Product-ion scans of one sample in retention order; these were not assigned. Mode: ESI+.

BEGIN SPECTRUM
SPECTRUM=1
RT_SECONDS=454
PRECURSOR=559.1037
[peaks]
136.063 ... 7665
348.072 ... 9999
END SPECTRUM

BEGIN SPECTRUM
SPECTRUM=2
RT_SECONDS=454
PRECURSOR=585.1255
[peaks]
97.027 ... 9096
98.032 ... 3235
132.079 ... 1147
177.002 ... 442
212.042 ... 9999
227.063 ... 442
228.067 ... 442
274.975 ... 1434
275.980 ... 442
292.984 ... 1863
307.029 ... 589
308.052 ... 842
405.010 ... 2802
406.018 ... 4072
END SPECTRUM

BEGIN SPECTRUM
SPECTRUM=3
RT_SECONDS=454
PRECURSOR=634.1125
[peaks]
132.073 ... 720
212.038 ... 9999
423.083 ... 1909
END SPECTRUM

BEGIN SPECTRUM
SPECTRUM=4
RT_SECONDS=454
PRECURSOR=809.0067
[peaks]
97.030 ... 4646
212.036 ... 415
227.063 ... 415
274.961 ... 622
274.977 ... 622
274.987 ... 415
292.974 ... 1037
292.994 ... 415
307.017 ... 829
307.034 ... 1308
405.016 ... 9999
484.974 ... 2810
501.039 ... 829
809.001 ... 2212
END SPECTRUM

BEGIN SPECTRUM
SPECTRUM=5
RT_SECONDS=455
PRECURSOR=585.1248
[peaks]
97.026 ... 9921
98.028 ... 3559
113.033 ... 516
132.073 ... 861
132.084 ... 516
212.038 ... 9999
227.058 ... 516
228.065 ... 861
274.968 ... 1180
292.986 ... 1048
308.035 ... 1396
308.050 ... 684
405.007 ... 1905
406.020 ... 4865
END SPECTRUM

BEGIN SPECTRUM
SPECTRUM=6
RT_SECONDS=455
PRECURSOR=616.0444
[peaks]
212.042 ... 9999
END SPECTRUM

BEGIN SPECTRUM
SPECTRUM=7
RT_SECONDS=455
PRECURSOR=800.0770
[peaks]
132.075 ... 1095
154.060 ... 731
216.018 ... 1095
234.016 ... 731
347.024 ... 731
378.054 ... 731
396.064 ... 1452
396.076 ... 3764
396.120 ... 731
426.988 ... 9999
506.948 ... 731
589.060 ... 2217
589.084 ... 1087
638.031 ... 6279
END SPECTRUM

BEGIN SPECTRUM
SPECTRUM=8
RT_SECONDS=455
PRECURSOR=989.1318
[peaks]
132.070 ... 500
212.042 ... 2839
343.104 ... 666
374.086 ... 500
405.075 ... 500
423.075 ... 9999
585.134 ... 3244
616.043 ... 2737
778.094 ... 666
778.141 ... 666
827.067 ... 1594
827.119 ... 1206
END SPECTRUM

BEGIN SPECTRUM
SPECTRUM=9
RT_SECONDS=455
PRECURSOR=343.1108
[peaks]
90.054 ... 1954
132.075 ... 9999
END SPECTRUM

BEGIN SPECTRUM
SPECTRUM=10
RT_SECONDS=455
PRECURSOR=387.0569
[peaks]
60.054 ... 1173
70.062 ... 1173
90.058 ... 1173
114.064 ... 7206
132.080 ... 3520
132.084 ... 2346
166.056 ... 1173
175.119 ... 3520
184.072 ... 2346
272.174 ... 9999
307.032 ... 1173
END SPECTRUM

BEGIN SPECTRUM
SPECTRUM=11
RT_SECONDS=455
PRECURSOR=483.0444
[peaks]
90.062 ... 1099
97.028 ... 1099
112.044 ... 1649
114.064 ... 9438
132.073 ... 2749
136.059 ... 5717
137.063 ... 2198
212.044 ... 9999
254.002 ... 7289
272.015 ... 5786
288.024 ... 1649
306.043 ... 1649
330.057 ... 2749
351.974 ... 3625
END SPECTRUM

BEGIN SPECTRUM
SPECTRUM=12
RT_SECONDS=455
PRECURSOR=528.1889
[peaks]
126.044 ... 1308
138.042 ... 1308
168.056 ... 1308
168.073 ... 3925
186.061 ... 1308
186.078 ... 5234
204.091 ... 9999
212.042 ... 1308
366.112 ... 1308
366.152 ... 1308
END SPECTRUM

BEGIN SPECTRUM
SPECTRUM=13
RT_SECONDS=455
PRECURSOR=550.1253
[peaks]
130.054 ... 2700
136.031 ... 2700
136.038 ... 2700
177.041 ... 9999
231.031 ... 4050
243.024 ... 2700
245.064 ... 2700
271.030 ... 2700
288.065 ... 2700
318.052 ... 2700
421.063 ... 6752
421.097 ... 4050
421.117 ... 2700
475.061 ... 2700
END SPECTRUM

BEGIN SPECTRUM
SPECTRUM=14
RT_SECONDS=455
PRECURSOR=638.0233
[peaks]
136.046 ... 438
212.046 ... 438
216.018 ... 1455
234.016 ... 1271
296.957 ... 438
329.016 ... 438
426.997 ... 9999
END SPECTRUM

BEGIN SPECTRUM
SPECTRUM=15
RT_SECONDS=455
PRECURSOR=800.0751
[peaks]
132.076 ... 652
154.055 ... 652
212.042 ... 652
216.006 ... 652
216.022 ... 652
234.033 ... 652
378.057 ... 979
396.070 ... 2912
426.995 ... 9999
589.012 ... 1297
589.026 ... 1903
589.057 ... 3923
638.020 ... 5717
638.070 ... 2392
END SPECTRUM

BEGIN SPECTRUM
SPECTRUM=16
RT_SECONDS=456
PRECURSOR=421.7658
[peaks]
97.027 ... 9999
113.034 ... 458
END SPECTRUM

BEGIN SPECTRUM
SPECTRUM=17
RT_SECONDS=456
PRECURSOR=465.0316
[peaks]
97.024 ... 9999
114.061 ... 9999
212.034 ... 5000
216.008 ... 5000
333.946 ... 5000
351.974 ... 9999
351.990 ... 5000
447.135 ... 5000
END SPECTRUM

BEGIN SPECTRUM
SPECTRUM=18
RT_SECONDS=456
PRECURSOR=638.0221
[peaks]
132.076 ... 436
136.049 ... 436
200.933 ... 436
212.042 ... 436
216.012 ... 1399
234.025 ... 1084
329.014 ... 436
347.019 ... 582
427.000 ... 9999
506.961 ... 436
END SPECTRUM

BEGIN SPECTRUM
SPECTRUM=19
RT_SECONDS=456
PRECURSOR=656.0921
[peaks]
136.036 ... 913
136.059 ... 1826
212.034 ... 913
216.010 ... 6762
234.031 ... 9999
313.985 ... 2739
314.000 ... 4565
329.044 ... 913
329.072 ... 1826
329.095 ... 913
409.042 ... 913
427.035 ... 2739
427.056 ... 1826
445.072 ... 7128
END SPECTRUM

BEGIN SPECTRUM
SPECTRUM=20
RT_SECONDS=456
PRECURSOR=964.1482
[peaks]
306.041 ... 525
617.107 ... 525
635.117 ... 8110
715.067 ... 525
829.040 ... 525
829.097 ... 2099
829.137 ... 525
961.150 ... 525
964.159 ... 9999
END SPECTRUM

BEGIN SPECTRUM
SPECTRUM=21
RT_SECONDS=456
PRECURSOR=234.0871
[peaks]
56.051 ... 1034
80.049 ... 764
84.046 ... 1163
123.061 ... 9999
136.054 ... 4233
END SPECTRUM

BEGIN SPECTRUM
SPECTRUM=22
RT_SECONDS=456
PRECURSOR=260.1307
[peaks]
84.078 ... 3332
97.028 ... 3332
98.982 ... 9999
104.101 ... 6664
123.052 ... 3332
126.997 ... 3332
196.116 ... 3332
209.039 ... 3332
END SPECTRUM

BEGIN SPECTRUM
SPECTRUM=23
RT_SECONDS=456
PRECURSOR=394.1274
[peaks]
56.048 ... 9999
84.042 ... 3332
89.057 ... 3332
114.055 ... 3332
114.064 ... 3332
130.051 ... 3332
134.020 ... 3332
136.036 ... 3332
144.069 ... 3332
160.047 ... 6664
223.068 ... 3332
243.075 ... 3332
247.065 ... 3332
265.095 ... 6664
END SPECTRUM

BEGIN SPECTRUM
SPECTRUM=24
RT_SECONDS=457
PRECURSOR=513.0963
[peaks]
90.054 ... 782
114.066 ... 978
132.073 ... 586
194.034 ... 586
212.046 ... 9999
END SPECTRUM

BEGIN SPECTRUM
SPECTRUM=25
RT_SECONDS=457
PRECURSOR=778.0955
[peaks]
212.044 ... 9999
616.060 ... 888
END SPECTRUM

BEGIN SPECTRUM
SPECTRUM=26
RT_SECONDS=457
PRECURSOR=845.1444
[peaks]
212.044 ... 1284
278.139 ... 642
405.073 ... 642
423.072 ... 9999
634.108 ... 2232
634.140 ... 963
845.148 ... 963
END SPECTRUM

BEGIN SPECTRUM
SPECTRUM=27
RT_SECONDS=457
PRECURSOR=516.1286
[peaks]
114.069 ... 1324
136.058 ... 558
180.087 ... 5869
181.093 ... 2178
194.030 ... 558
212.046 ... 9999
END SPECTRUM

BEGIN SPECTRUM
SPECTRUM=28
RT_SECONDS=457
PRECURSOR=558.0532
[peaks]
70.072 ... 438
132.075 ... 1673
136.048 ... 3386
212.034 ... 837
216.012 ... 9999
234.009 ... 1673
234.037 ... 1274
265.003 ... 837
347.009 ... 837
347.043 ... 1274
347.085 ... 1274
347.105 ... 837
408.076 ... 837
427.073 ... 1274
END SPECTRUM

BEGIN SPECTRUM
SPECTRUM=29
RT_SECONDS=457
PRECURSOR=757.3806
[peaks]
86.096 ... 3439
136.058 ... 3439
184.072 ... 3439
212.032 ... 3439
212.044 ... 3439
274.968 ... 3439
348.064 ... 3439
348.083 ... 3439
360.119 ... 6563
360.138 ... 9999
431.148 ... 3439
431.183 ... 9999
472.150 ... 3439
757.370 ... 9999
END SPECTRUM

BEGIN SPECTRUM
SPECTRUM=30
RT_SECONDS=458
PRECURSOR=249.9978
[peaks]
58.997 ... 5000
70.065 ... 5000
82.033 ... 5000
86.990 ... 9999
97.024 ... 5000
100.034 ... 5000
100.044 ... 5000
101.015 ... 5000
101.063 ... 5000
112.025 ... 9999
116.015 ... 5000
116.030 ... 5000
117.016 ... 5000
186.014 ... 9999
END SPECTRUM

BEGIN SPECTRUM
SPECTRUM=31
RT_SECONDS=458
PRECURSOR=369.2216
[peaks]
70.061 ... 3427
89.105 ... 1714
110.066 ... 1714
112.087 ... 5141
114.060 ... 1714
116.075 ... 3427
126.050 ... 1714
157.108 ... 6855
170.005 ... 3427
213.120 ... 9999
254.166 ... 3427
272.165 ... 3427
351.215 ... 3427
369.218 ... 5141
END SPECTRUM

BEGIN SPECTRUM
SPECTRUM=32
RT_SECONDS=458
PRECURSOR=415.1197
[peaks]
90.055 ... 1660
97.031 ... 1660
114.069 ... 3320
119.087 ... 3320
123.053 ... 4980
126.057 ... 1660
138.060 ... 1660
144.059 ... 3320
168.065 ... 1660
186.066 ... 1660
194.026 ... 1660
212.036 ... 9999
END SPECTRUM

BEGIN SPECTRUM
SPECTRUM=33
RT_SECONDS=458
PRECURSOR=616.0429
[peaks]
114.063 ... 402
212.046 ... 9999
END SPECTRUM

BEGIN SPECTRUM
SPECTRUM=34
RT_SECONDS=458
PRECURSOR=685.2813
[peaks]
70.066 ... 2322
132.070 ... 1161
212.030 ... 1161
212.044 ... 2322
263.133 ... 1161
263.151 ... 2322
341.004 ... 1161
355.075 ... 1161
429.085 ... 1161
430.075 ... 1161
586.280 ... 1161
598.236 ... 1161
607.292 ... 3481
685.280 ... 9999
END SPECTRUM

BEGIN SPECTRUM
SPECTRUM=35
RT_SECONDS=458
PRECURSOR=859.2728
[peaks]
568.178 ... 9999
568.248 ... 691
810.140 ... 691
END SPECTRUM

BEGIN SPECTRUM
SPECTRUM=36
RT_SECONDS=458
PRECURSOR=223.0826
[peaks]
70.068 ... 1012
88.019 ... 3037
95.024 ... 2024
95.030 ... 2024
98.979 ... 1012
112.052 ... 9999
134.026 ... 1012
149.019 ... 1012
END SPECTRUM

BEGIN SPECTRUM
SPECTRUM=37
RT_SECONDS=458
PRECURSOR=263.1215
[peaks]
70.063 ... 9999
90.052 ... 2081
116.066 ... 1423
130.048 ... 569
132.075 ... 1688
132.081 ... 1139
154.083 ... 569
185.961 ... 569
END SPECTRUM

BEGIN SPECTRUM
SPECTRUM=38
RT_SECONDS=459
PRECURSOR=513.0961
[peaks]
90.052 ... 738
114.063 ... 1476
168.071 ... 738
204.091 ... 738
212.044 ... 9999
END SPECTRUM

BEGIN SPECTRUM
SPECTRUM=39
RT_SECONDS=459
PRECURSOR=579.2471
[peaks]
126.044 ... 1810
169.090 ... 1810
204.079 ... 1810
212.036 ... 1810
230.105 ... 1810
313.151 ... 1810
317.954 ... 1810
317.966 ... 1810
346.035 ... 1810
433.187 ... 9999
475.192 ... 3620
END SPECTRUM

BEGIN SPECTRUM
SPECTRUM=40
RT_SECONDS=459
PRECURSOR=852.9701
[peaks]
132.071 ... 678
336.934 ... 678
365.241 ... 678
427.003 ... 1355
448.970 ... 9999
528.923 ... 6452
528.969 ... 3388
754.970 ... 678
843.866 ... 678
843.951 ... 678
850.254 ... 678
850.360 ... 678
END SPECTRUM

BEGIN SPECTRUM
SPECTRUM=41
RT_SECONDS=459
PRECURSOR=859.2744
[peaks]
285.148 ... 161
535.049 ... 161
568.174 ... 2646
656.351 ... 161
815.316 ... 161
853.112 ... 161
856.576 ... 161
856.613 ... 321
856.650 ... 161
859.284 ... 9999
END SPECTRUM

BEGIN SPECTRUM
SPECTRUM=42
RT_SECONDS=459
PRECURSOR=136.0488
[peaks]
119.034 ... 9999
END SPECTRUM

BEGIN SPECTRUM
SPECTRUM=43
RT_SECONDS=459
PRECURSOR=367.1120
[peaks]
83.059 ... 439
104.110 ... 439
110.070 ... 9999
114.066 ... 439
155.059 ... 439
156.076 ... 9267
168.009 ... 1098
184.074 ... 879
188.065 ... 439
212.044 ... 659
END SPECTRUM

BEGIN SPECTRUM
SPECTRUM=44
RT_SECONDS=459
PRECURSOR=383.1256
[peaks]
46.067 ... 9999
60.043 ... 9999
70.059 ... 9999
110.067 ... 9999
125.066 ... 9999
134.041 ... 9999
221.064 ... 9999
221.093 ... 9999
249.088 ... 9999
299.072 ... 9999
347.168 ... 9999
END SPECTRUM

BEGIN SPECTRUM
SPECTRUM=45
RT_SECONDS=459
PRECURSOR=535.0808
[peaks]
96.055 ... 698
112.053 ... 1395
136.046 ... 1395
162.976 ... 698
204.084 ... 698
216.018 ... 3969
226.070 ... 8568
228.093 ... 698
234.018 ... 1395
234.033 ... 698
306.021 ... 698
306.040 ... 2093
324.044 ... 9999
437.121 ... 698
END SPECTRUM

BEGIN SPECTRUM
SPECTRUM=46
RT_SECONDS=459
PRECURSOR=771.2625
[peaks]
500.243 ... 438
771.257 ... 9999
END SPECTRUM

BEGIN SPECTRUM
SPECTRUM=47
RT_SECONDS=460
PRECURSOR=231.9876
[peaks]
118.919 ... 772
133.089 ... 1158
146.065 ... 1158
158.087 ... 772
160.069 ... 1158
161.085 ... 9999
END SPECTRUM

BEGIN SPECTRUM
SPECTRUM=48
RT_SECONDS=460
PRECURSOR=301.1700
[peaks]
70.060 ... 499
72.082 ... 5195
84.073 ... 499
84.080 ... 1498
85.074 ... 9999
100.022 ... 499
112.095 ... 499
130.080 ... 499
132.076 ... 499
146.017 ... 998
146.034 ... 499
146.073 ... 499
156.143 ... 1498
186.118 ... 998
END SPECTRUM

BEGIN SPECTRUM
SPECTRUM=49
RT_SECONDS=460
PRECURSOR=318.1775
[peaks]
46.066 ... 6664
70.061 ... 6664
81.033 ... 3332
84.082 ... 3332
95.059 ... 6664
97.024 ... 3332
102.054 ... 3332
110.067 ... 3332
112.090 ... 3332
130.084 ... 9999
172.111 ... 9999
190.102 ... 9999
196.106 ... 6664
206.054 ... 6664
END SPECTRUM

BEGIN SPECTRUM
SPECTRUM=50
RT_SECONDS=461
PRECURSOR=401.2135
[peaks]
70.063 ... 4104
112.084 ... 2737
116.067 ... 2737
136.064 ... 6840
140.078 ... 2737
157.112 ... 4104
175.118 ... 5473
220.108 ... 2737
245.098 ... 2737
254.157 ... 4104
272.176 ... 9672
365.184 ... 2737
384.182 ... 4104
401.212 ... 9999
END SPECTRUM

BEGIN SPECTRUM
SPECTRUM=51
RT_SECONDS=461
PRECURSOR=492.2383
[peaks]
126.055 ... 619
175.118 ... 619
255.103 ... 619
272.132 ... 1732
289.148 ... 619
289.165 ... 928
355.189 ... 619
372.194 ... 1540
372.224 ... 619
474.243 ... 928
475.183 ... 619
475.207 ... 1238
475.235 ... 619
492.242 ... 9999
END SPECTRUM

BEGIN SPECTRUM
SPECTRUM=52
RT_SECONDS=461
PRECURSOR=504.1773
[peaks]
129.101 ... 450
212.038 ... 450
289.086 ... 1799
310.162 ... 450
358.103 ... 450
358.129 ... 450
389.142 ... 1349
389.162 ... 2656
389.173 ... 450
459.150 ... 450
487.127 ... 450
504.170 ... 9999
END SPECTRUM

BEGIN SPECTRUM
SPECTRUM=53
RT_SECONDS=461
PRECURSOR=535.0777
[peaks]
112.050 ... 1293
136.046 ... 2585
212.044 ... 646
216.005 ... 5844
226.075 ... 9999
228.091 ... 646
234.024 ... 1293
288.017 ... 646
306.021 ... 1293
306.050 ... 1293
324.046 ... 7216
324.084 ... 646
437.132 ... 646
490.174 ... 646
END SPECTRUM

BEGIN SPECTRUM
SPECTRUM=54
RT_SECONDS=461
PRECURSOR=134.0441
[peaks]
45.034 ... 9999
END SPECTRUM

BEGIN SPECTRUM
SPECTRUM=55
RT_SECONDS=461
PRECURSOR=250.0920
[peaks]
84.040 ... 3332
97.023 ... 6664
97.031 ... 6664
101.025 ... 3332
101.056 ... 3332
112.019 ... 3332
116.017 ... 6664
128.033 ... 6664
136.064 ... 6664
140.010 ... 3332
158.031 ... 6664
186.016 ... 9999
186.028 ... 6664
204.050 ... 6664
END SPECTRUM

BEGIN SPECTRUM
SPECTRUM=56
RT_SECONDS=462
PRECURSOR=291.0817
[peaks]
70.026 ... 476
70.060 ... 476
74.022 ... 952
84.043 ... 476
88.039 ... 9999
116.028 ... 952
116.037 ... 952
130.041 ... 952
130.057 ... 476
134.044 ... 1428
136.926 ... 476
139.042 ... 476
176.122 ... 476
231.976 ... 952
END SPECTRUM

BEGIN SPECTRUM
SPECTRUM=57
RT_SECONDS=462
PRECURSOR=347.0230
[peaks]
46.067 ... 3332
70.067 ... 6664
84.043 ... 3332
84.075 ... 3332
112.089 ... 3332
116.072 ... 3332
119.011 ... 9999
119.020 ... 3332
120.955 ... 3332
120.970 ... 9999
129.097 ... 3332
130.094 ... 3332
158.094 ... 6664
168.061 ... 6664
END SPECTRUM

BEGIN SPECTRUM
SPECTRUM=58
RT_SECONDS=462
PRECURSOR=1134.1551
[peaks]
272.158 ... 9999
470.221 ... 5912
470.246 ... 4436
471.215 ... 2956
488.229 ... 4436
489.254 ... 2956
497.265 ... 5912
497.303 ... 4436
568.275 ... 2956
568.342 ... 7358
569.314 ... 4436
569.340 ... 2956
699.360 ... 2956
1134.143 ... 4436
END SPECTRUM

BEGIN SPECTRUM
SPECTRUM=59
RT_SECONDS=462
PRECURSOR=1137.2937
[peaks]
272.139 ... 3333
272.163 ... 6666
272.174 ... 3333
273.167 ... 3333
371.140 ... 3333
470.240 ... 9999
497.246 ... 3333
498.278 ... 3333
568.288 ... 3333
1040.821 ... 3333
1131.872 ... 3333
1133.991 ... 6666
1134.029 ... 6666
1134.176 ... 3333
END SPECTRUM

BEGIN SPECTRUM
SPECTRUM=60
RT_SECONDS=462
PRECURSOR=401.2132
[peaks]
70.063 ... 2346
70.072 ... 2346
112.081 ... 2346
126.057 ... 2346
136.069 ... 4692
175.117 ... 2346
245.110 ... 4692
250.091 ... 3520
254.161 ... 5864
255.148 ... 3520
272.165 ... 9550
383.197 ... 3520
384.183 ... 5864
401.218 ... 9999
END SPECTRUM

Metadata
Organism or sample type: Homo sapiens
Acquired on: ABI Sciex 6600 TripleTOF
Study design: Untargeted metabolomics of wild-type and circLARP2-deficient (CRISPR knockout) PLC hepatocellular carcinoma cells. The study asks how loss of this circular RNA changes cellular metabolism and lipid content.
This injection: strain: PLC/PRF/5 (PLC) hepatocellular carcinoma cell line; material: Cultured cells; genotype: circLARP2 knockout; chromatography: HILIC; ACQUITY UPLC BEH Amide (100 x 2.1mm,1.7um)
Data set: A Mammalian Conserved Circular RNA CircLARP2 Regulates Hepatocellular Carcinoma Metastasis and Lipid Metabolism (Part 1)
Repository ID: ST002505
